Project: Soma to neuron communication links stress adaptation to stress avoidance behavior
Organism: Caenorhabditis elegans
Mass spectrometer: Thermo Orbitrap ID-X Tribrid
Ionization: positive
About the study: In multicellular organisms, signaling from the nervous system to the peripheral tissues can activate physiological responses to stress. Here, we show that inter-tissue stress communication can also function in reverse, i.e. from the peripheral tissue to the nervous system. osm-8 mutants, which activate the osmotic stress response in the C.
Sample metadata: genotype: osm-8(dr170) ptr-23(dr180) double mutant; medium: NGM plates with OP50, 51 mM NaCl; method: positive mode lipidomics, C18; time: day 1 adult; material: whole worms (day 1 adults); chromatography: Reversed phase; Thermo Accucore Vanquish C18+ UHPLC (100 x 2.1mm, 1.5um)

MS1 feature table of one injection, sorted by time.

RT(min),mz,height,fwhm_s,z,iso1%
18.49,666.6031,3.0e5,11,1,45
18.49,656.5827,2.6e5,6,-,-
18.52,828.6921,4.1e5,5,-,-
18.54,624.5929,3.7e5,8,-,-
18.54,891.7520,2.0e5,11,1,60
18.57,688.6215,9.1e5,8,1,49
18.57,720.6137,9.1e5,8,1,56
18.57,746.6295,5.6e5,8,1,60
18.57,711.6974,4.9e5,5,-,-
18.57,812.6553,4.8e5,8,1,66
18.57,618.6183,3.1e5,5,-,-
18.57,840.6867,2.7e5,6,1,66
18.57,878.6634,2.6e5,6,1,70
18.57,819.6263,1.8e5,6,-,-
18.59,699.5533,7.5e5,6,1,52
18.59,764.6762,6.4e5,6,1,64
18.59,735.6244,2.8e5,6,-,-
18.59,858.6945,2.0e5,11,1,51
18.59,774.6601,1.7e5,8,1,59
18.62,826.7495,1.3e6,6,1,57
18.62,797.6976,7.6e5,6,-,-
18.62,856.7236,7.6e5,8,1,55
18.62,761.6259,7.1e5,6,-,-
18.62,840.7650,4.9e5,6,-,-
18.65,698.6657,1.7e6,6,-,-
18.65,624.6291,1.1e6,8,1,43
18.67,843.7312,3.6e5,9,1,59
18.70,654.6399,7.4e5,6,1,47
18.72,872.6764,6.1e5,6,1,63
18.75,688.6215,1.7e6,6,1,49
18.75,618.6184,1.3e6,6,1,41
18.75,658.6111,1.1e6,6,-,-
18.75,723.7339,9.0e5,6,-,-
18.75,711.6975,8.1e5,6,1,42
18.75,753.7444,4.9e5,6,1,49
18.75,694.6822,4.9e5,6,-,-
18.75,681.6868,4.8e5,6,-,-
18.75,724.6934,2.3e5,6,-,-
18.75,680.6189,1.6e5,9,-,-
18.77,413.2662,5.9e5,68,-,-
18.77,756.6711,5.6e5,8,-,-
18.77,936.7076,4.4e5,8,1,63
18.77,816.6479,3.9e5,8,1,48
18.77,758.6292,2.7e5,18,1,62
18.77,621.5818,1.6e5,8,-,-
18.80,720.6474,5.0e5,6,-,-
18.80,784.7026,5.0e5,8,-,-
18.80,670.5982,4.8e5,6,-,-
18.80,654.6033,1.7e5,11,-,-
18.82,713.5691,7.7e5,9,1,42
18.82,1030.7836,6.3e5,8,1,60
18.82,778.6920,6.0e5,6,1,49
18.82,749.6396,4.6e5,9,-,-
18.82,792.7077,2.6e5,5,-,-
18.85,682.5981,8.7e5,6,1,46
18.85,1004.7678,3.7e5,6,1,57
18.85,748.6455,2.1e5,8,-,-
18.87,698.6447,1.5e6,6,1,52
18.87,726.6760,9.1e5,6,1,56
18.87,860.6761,3.5e5,6,1,60
18.87,740.6744,2.1e5,6,-,-
18.90,639.6032,1.3e6,6,1,44
18.90,603.5324,1.3e6,6,1,39
18.90,682.6704,8.1e5,6,1,39
18.90,624.5926,6.1e5,6,1,41
18.90,654.6398,3.1e5,6,-,-
18.90,784.6450,2.6e5,14,1,52
18.92,772.6448,4.1e5,12,1,46
18.92,638.6085,2.0e5,9,-,-
18.92,800.6767,1.6e5,8,1,68
18.95,886.6918,1.1e6,6,1,67
18.95,914.7229,4.1e5,6,1,63
18.98,798.7183,3.9e5,6,1,53
18.98,826.7496,2.5e5,6,-,-
19.00,990.7547,1.1e6,5,1,72
19.00,662.6447,1.0e6,6,1,47
19.00,650.6448,9.1e5,6,-,-
19.00,762.6608,7.2e5,14,1,54
19.00,702.6370,6.1e5,6,1,47
19.00,848.6762,2.5e5,12,1,66
19.03,728.6553,3.7e5,6,-,-
19.03,830.6634,1.6e5,8,-,-
19.05,825.6867,1.8e6,6,1,67
19.05,750.6606,1.5e6,6,1,52
19.05,712.6813,1.3e6,6,-,-
19.05,700.6238,8.0e5,6,1,49
19.05,838.6818,6.4e5,6,1,57
19.05,1018.7832,5.8e5,6,1,64
19.05,609.5816,5.6e5,5,-,-
19.05,792.7073,5.5e5,6,1,49
19.05,803.6144,3.8e5,6,-,-
19.05,727.5847,3.4e5,6,-,-
19.05,668.6190,1.5e5,8,-,-
19.05,1006.7835,1.5e5,8,-,-
19.08,804.7075,1.8e5,11,-,-
19.10,724.6457,9.4e5,11,1,45
19.10,753.6964,4.6e5,6,-,-
19.10,798.7543,3.8e5,6,1,52
19.10,766.6914,3.2e5,6,-,-
19.10,688.6237,3.1e5,8,-,-
19.10,770.7228,2.9e5,6,-,-
19.10,912.7072,2.9e5,11,1,64
19.10,701.5688,2.6e5,8,-,-
19.10,784.6443,2.5e5,9,1,55
19.10,739.5846,2.1e5,14,1,61
19.10,737.6392,1.7e5,6,-,-
19.13,874.6916,5.6e5,15,1,73
19.13,642.6031,5.3e5,6,1,48
19.13,864.7650,2.8e5,9,1,66
19.15,662.6445,1.6e6,6,1,48
19.15,702.6368,9.6e5,6,1,49
19.15,812.6547,9.0e5,6,1,62
19.15,628.5875,8.2e5,6,-,-
19.15,725.7129,4.5e5,6,-,-
19.15,810.6601,2.8e5,8,1,57
19.15,767.7597,2.6e5,6,-,-
19.15,836.6759,1.7e5,14,-,-
19.18,650.6446,1.6e6,8,1,45
19.18,760.6448,5.8e5,15,1,57
19.18,674.6447,3.4e5,6,-,-
19.18,632.6338,2.4e5,9,-,-
19.18,596.5976,2.4e5,8,-,-
19.18,737.7490,2.0e5,9,-,-
19.18,874.7491,1.5e5,68,-,-
19.20,712.6811,1.3e6,6,1,53
19.20,626.6083,5.2e5,8,-,-
19.20,856.6789,2.9e5,8,1,56
19.23,862.6917,6.2e5,8,1,57
19.23,724.6345,3.5e5,6,-,-
19.23,782.6444,1.9e5,6,-,-
19.25,750.6607,1.3e6,17,1,51
19.25,727.5846,3.4e5,8,1,62
19.25,792.7075,3.2e5,8,-,-
19.28,938.7229,1.4e6,8,1,75
19.28,967.7580,3.5e5,6,1,31
19.28,943.6790,1.7e5,6,-,-
19.31,753.5999,5.8e5,6,-,-
19.31,789.6722,4.3e5,6,-,-
19.31,818.7230,4.0e5,9,1,62
19.33,710.6293,1.3e6,9,1,44
19.33,784.7179,1.2e6,5,1,53
19.33,755.6657,9.9e5,6,-,-
19.33,719.5948,7.9e5,6,-,-
19.33,798.7334,5.2e5,6,-,-
19.33,798.6606,4.7e5,11,1,58
19.33,697.6135,3.7e5,6,-,-
19.33,739.6640,2.3e5,9,-,-
19.33,780.7077,1.8e5,11,-,-
19.33,676.6240,1.8e5,6,-,-
19.36,992.7701,5.0e5,12,1,83
19.36,684.6135,2.4e5,6,-,-
19.38,824.6763,9.3e5,8,1,57
19.38,1008.7992,4.8e5,11,1,67
19.38,812.7337,4.8e5,8,-,-
19.38,852.7071,3.4e5,9,1,53
19.38,784.7008,3.4e5,5,-,-
19.38,918.8110,2.9e5,8,1,67
19.38,862.7490,2.5e5,15,1,63
19.41,774.6604,1.3e6,17,-,-
19.41,928.7384,8.2e5,9,1,67
19.41,786.6604,7.8e5,12,1,62
19.41,890.7801,7.4e5,9,1,70
19.41,792.7074,5.9e5,6,1,54
19.41,926.7234,3.7e5,6,1,67
19.41,726.6965,3.5e5,5,-,-
19.41,928.7965,3.4e5,12,-,-
19.41,752.6660,2.7e5,8,-,-
19.43,812.6759,1.8e6,18,-,-
19.43,662.6448,6.8e5,8,1,45
19.43,700.6596,3.4e5,6,1,52
19.43,732.7221,3.1e5,6,-,-
19.43,690.6760,2.7e5,8,-,-
19.43,474.3425,2.2e5,90,-,-
19.43,982.7828,2.1e5,14,1,83
19.46,896.7487,1.2e6,6,1,59
19.46,868.7176,8.2e5,6,1,71
19.46,652.6600,5.9e5,11,-,-
19.46,914.7808,2.7e5,9,-,-
19.46,900.7651,2.5e5,20,-,-
19.46,460.2906,2.3e5,215,-,-
19.46,833.5844,2.1e5,6,-,-
19.46,1020.7986,1.6e5,8,-,-
19.48,1032.7986,9.6e5,8,1,72
19.48,850.6914,6.5e5,8,1,62
19.51,964.7388,1.8e6,6,1,68
19.51,664.6240,3.1e5,6,1,50
19.51,969.6944,2.2e5,12,-,-
19.53,664.6602,1.1e6,6,1,48
19.56,726.6968,1.0e6,6,1,52
19.56,775.6636,6.1e5,17,-,-
19.56,753.5998,4.0e5,6,-,-
19.58,776.6765,1.1e6,8,-,-
19.58,813.6793,6.2e5,9,-,-
19.58,702.6394,2.4e5,6,1,42
19.61,764.6764,1.7e6,9,1,52
19.61,718.6707,9.6e5,6,-,-
19.61,650.6446,6.1e5,5,-,-
19.61,904.7962,5.8e5,20,1,73
19.61,760.7176,5.2e5,6,1,52
19.61,806.7231,4.6e5,11,1,52
19.61,741.6003,4.5e5,11,1,51
19.61,678.6731,4.2e5,6,-,-
19.61,878.7807,3.3e5,11,1,70
19.61,850.7489,1.6e5,15,1,61
19.63,800.6760,1.8e6,12,1,55
19.63,726.6758,1.2e6,6,1,59
19.63,752.6761,6.7e5,8,1,62
19.63,710.6292,6.3e5,6,-,-
19.63,754.7068,6.0e5,6,-,-
19.63,828.7056,5.9e5,12,-,-
19.63,888.7645,4.3e5,9,1,56
19.63,794.7231,2.7e5,8,-,-
19.63,684.6135,1.9e5,12,1,53
19.63,1013.8616,1.8e5,8,-,-
19.63,729.6005,1.8e5,6,-,-
19.63,805.6310,1.7e5,11,-,-
19.66,876.7072,1.7e6,11,1,67
19.66,864.7073,1.3e6,15,1,62
19.66,996.7988,6.2e5,11,1,65
19.68,746.7384,1.8e6,6,1,54
19.68,968.7701,1.6e6,6,1,68
19.68,626.6082,1.1e6,9,1,46
19.68,654.6397,9.5e5,9,1,39
19.68,760.7540,8.3e5,6,1,50
19.68,696.6863,7.9e5,9,1,47
19.68,659.6337,5.0e5,6,-,-
19.68,945.6941,4.4e5,6,-,-
19.68,504.3167,1.7e5,236,-,-
19.68,1024.8289,1.5e5,6,-,-
19.71,609.5818,6.4e5,11,-,-
19.71,858.6943,3.8e5,6,-,-
19.71,710.7021,3.4e5,6,-,-
19.71,926.7805,1.7e5,12,1,62
19.73,767.6157,1.4e6,8,1,56
19.73,678.6763,5.5e5,8,1,42
19.73,804.6897,4.3e5,8,-,-
19.76,832.7388,1.6e6,8,1,64
19.76,827.6953,1.3e6,11,-,-
19.76,728.6553,7.2e5,6,-,-
19.76,902.7803,6.8e5,11,1,60
19.76,813.6797,6.5e5,6,-,-
19.76,892.7963,5.4e5,11,1,71
19.76,652.6240,3.6e5,11,1,36
19.76,866.7804,2.5e5,8,-,-
19.76,722.7023,1.5e5,15,-,-
19.76,696.6501,1.5e5,9,-,-
19.79,930.7539,1.2e6,9,1,71
19.79,1010.8145,9.3e5,8,1,70
19.79,1016.8040,6.5e5,5,-,-
19.79,666.6758,5.8e5,8,1,50
19.79,994.7859,4.0e5,9,1,80
19.79,876.7647,3.7e5,36,1,77
19.79,907.6782,3.7e5,9,1,69
19.79,712.6449,2.7e5,9,-,-
19.79,1111.9349,2.0e5,21,1,84
19.79,1022.8152,2.0e5,11,1,69
19.79,1097.9193,1.8e5,12,1,80
19.79,942.8111,1.8e5,64,1,82
19.81,890.7229,1.7e6,12,1,59
19.81,716.6551,1.6e6,6,1,47
19.81,744.6867,6.1e5,6,1,48
19.81,786.7333,4.5e5,6,1,42
19.81,661.6129,3.5e5,8,-,-
19.81,800.7491,1.9e5,6,-,-
19.81,721.6107,1.8e5,8,-,-
19.84,706.6707,1.2e6,8,1,50
19.84,748.7176,8.1e5,8,1,56
19.84,984.7990,5.1e5,8,1,69
19.84,702.6759,4.8e5,9,1,55
19.84,719.6657,4.3e5,6,-,-
19.84,762.7326,3.5e5,8,1,60
19.84,772.7538,2.6e5,8,1,58
19.84,683.5947,2.4e5,6,-,-
19.84,858.7543,2.4e5,9,1,74
19.84,730.7073,2.0e5,6,-,-
19.84,793.6314,2.0e5,9,1,64
19.84,940.7961,1.6e5,29,1,75
19.86,755.6157,7.5e5,8,1,56
19.86,928.7951,2.6e5,12,1,70
19.86,872.7099,1.7e5,6,-,-
19.89,820.7389,1.2e6,8,1,63
19.89,917.7992,2.7e5,21,-,-
19.89,880.7948,2.2e5,8,-,-
19.89,831.6471,2.1e5,17,-,-
19.89,921.6935,2.0e5,11,1,63
19.91,846.7543,1.8e6,6,-,-
19.91,781.6315,1.1e6,8,1,56
19.91,818.7041,5.3e5,6,-,-
19.91,956.8273,1.9e5,18,1,88
19.94,918.8117,7.8e5,9,1,64
19.94,890.7803,5.9e5,14,1,64
19.94,624.6284,3.4e5,12,1,38
19.94,680.6913,2.6e5,6,-,-
19.94,947.8463,2.0e5,9,-,-
19.94,858.6664,1.6e5,6,-,-
19.96,736.7180,1.5e6,5,1,50
19.96,649.6131,8.3e5,5,1,52
19.96,998.8152,7.9e5,8,1,84
19.96,954.7543,7.0e5,6,1,51
19.96,872.7702,4.6e5,12,-,-
19.96,807.6471,2.8e5,11,1,59
19.96,704.6554,2.4e5,14,-,-
19.96,844.7228,2.4e5,8,-,-
19.96,669.6158,1.9e5,6,-,-
19.96,1085.9196,1.6e5,14,-,-
19.99,640.6239,4.6e5,6,-,-
19.99,883.6781,3.3e5,6,1,49
19.99,710.7021,3.0e5,8,1,64
19.99,908.7602,2.5e5,8,-,-
19.99,885.7727,1.9e5,14,-,-
20.01,734.7384,1.6e6,9,1,57
20.01,834.7545,1.1e6,17,1,55
20.01,692.6917,1.0e6,9,1,51
20.01,647.6338,8.2e5,8,1,56
20.01,769.6313,5.7e5,8,1,56
20.01,728.6913,3.5e5,9,-,-
20.01,767.6896,3.3e5,9,-,-
20.01,1036.8293,1.7e5,12,-,-
20.04,733.6814,1.8e6,6,1,48
20.04,690.6757,1.3e6,8,1,49
20.04,697.6102,1.2e6,6,-,-
20.04,760.7538,5.9e5,8,1,49
20.04,794.7142,4.1e5,9,-,-
20.04,718.7065,3.9e5,8,-,-
20.04,774.7694,3.3e5,6,-,-
20.06,906.8110,7.5e5,6,1,63
20.06,932.8270,4.9e5,15,1,66
20.06,983.7816,4.8e5,8,-,-
20.06,864.7648,2.9e5,15,-,-
20.06,944.8267,2.7e5,12,1,89
20.06,845.6623,2.4e5,8,-,-
20.06,871.6782,2.3e5,12,-,-
20.06,960.8577,1.7e5,20,1,82
20.09,781.6313,1.3e6,6,1,43
20.09,1024.8304,5.8e5,8,1,73
20.09,947.7097,4.9e5,6,1,73
20.09,916.7959,4.9e5,21,-,-
20.09,1012.8323,4.3e5,6,-,-
20.09,899.7895,2.9e5,12,-,-
20.09,896.7595,2.8e5,14,-,-
20.09,1018.8190,2.4e5,17,1,68
20.09,833.6632,2.2e5,15,-,-
20.09,975.8200,2.0e5,15,-,-
20.09,414.2849,1.5e5,85,-,-
20.11,968.7700,1.8e6,9,1,63
20.11,934.7765,4.7e5,9,-,-
20.11,726.6603,4.2e5,9,1,53
20.11,909.6938,3.7e5,11,1,55
20.11,402.2849,3.0e5,111,-,-
20.11,996.8002,2.9e5,6,1,53
20.11,963.8198,1.9e5,14,-,-
20.11,263.2692,1.9e5,78,-,-
20.11,759.6973,1.6e5,6,-,-
20.14,718.6707,1.8e6,8,1,48
20.14,719.7025,1.3e6,8,-,-
20.14,666.6395,1.1e6,6,-,-
20.14,654.6395,8.5e5,5,1,44
20.14,724.7179,6.5e5,5,-,-
20.14,788.7491,6.1e5,8,1,53
20.14,746.7021,6.0e5,6,-,-
20.14,822.7547,5.9e5,8,-,-
20.14,637.6128,5.3e5,5,-,-
20.14,802.7643,3.5e5,6,1,56
20.14,782.7115,1.6e5,12,-,-
20.14,897.6939,1.6e5,8,-,-
20.17,994.8195,6.1e5,6,1,78
20.17,884.7589,4.3e5,8,-,-
20.17,464.3733,4.3e5,120,-,-
20.17,988.8321,4.2e5,9,1,59
20.17,905.7990,4.1e5,21,-,-
20.17,920.8265,3.7e5,17,1,81
20.17,923.7089,2.9e5,9,1,48
20.17,1081.9252,2.9e5,9,-,-
20.17,859.6780,2.9e5,8,-,-
20.17,1095.9403,1.9e5,9,-,-
20.17,936.7131,1.7e5,8,-,-
20.17,834.6665,1.5e5,8,-,-
20.19,788.7853,1.7e6,5,1,51
20.19,732.7231,1.5e6,6,1,51
20.19,948.8572,1.6e5,14,-,-
20.19,958.8421,1.5e5,49,-,-
20.22,795.6471,1.7e6,8,1,46
20.22,1012.8297,5.3e5,8,1,79
20.22,930.8113,4.4e5,11,1,62
20.24,740.6763,1.1e6,6,1,55
20.24,996.8344,9.9e5,8,-,-
20.24,460.3269,2.8e5,44,-,-
20.24,1000.8306,2.6e5,20,1,53
20.24,886.6972,2.4e5,9,-,-
20.24,1020.8345,2.2e5,9,1,63
20.24,912.7661,1.9e5,12,-,-
20.27,972.8010,8.9e5,9,1,63
20.27,887.7887,5.2e5,12,-,-
20.27,821.6629,3.4e5,12,1,67
20.27,982.8188,3.2e5,8,1,72
20.27,730.7074,2.9e5,6,-,-
20.27,928.7958,2.7e5,23,-,-
20.27,731.7106,2.2e5,6,-,-
20.27,908.8229,1.7e5,12,-,-
20.29,970.7859,8.8e5,14,1,66
